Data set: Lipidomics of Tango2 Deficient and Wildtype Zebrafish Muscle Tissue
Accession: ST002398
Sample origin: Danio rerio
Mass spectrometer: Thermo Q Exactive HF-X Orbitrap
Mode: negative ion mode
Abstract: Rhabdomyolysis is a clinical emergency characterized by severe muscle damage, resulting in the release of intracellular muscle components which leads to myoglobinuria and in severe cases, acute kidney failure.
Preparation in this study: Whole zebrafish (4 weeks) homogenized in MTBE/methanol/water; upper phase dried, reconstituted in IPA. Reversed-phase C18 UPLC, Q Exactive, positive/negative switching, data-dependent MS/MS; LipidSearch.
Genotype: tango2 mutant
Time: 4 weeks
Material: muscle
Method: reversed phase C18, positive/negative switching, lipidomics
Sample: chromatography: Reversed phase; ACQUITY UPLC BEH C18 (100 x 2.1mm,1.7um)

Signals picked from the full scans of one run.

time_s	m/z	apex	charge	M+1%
907	396.8792	1.9e5	-	-
907	380.9975	1.7e5	-	-
907	439.0193	1.4e5	-	-
909	261.7753	2.2e5	-	-
909	250.9942	2.0e5	-	-
909	337.2055	1.7e5	-	-
910	984.0142	5.5e5	1	75
910	412.8524	2.0e5	-	-
910	385.0098	1.8e5	-	-
910	218.9875	1.7e5	-	-
910	223.8393	1.6e5	-	-
910	415.0172	1.4e5	-	-
911	1086.0814	4.2e5	1	107
911	823.0760	3.9e5	-	-
911	1068.0735	3.1e5	-	-
911	731.7673	2.3e5	-	-
911	373.0099	2.0e5	-	-
911	451.0013	1.2e5	-	-
913	301.6745	3.6e5	-	-
913	609.5586	2.3e5	-	-
913	330.9998	2.1e5	-	-
913	203.9408	1.5e5	-	-
914	218.8971	5.5e5	-	-
914	1084.1027	3.2e5	-	-
914	390.8706	2.4e5	-	-
914	242.9867	1.7e5	-	-
914	423.0078	1.6e5	-	-
914	268.9851	1.4e5	-	-
915	1566.9697	4.0e5	-	-
915	1082.0878	3.6e5	1	80
915	332.1131	2.2e5	-	-
915	487.0202	2.2e5	-	-
915	457.0103	2.0e5	-	-
915	420.9903	1.8e5	-	-
915	353.0033	1.7e5	-	-
917	341.0032	3.5e5	-	-
918	861.0553	2.0e5	-	-
918	773.8156	1.7e5	-	-
918	228.9692	1.6e5	-	-
919	374.2450	1.8e5	-	-
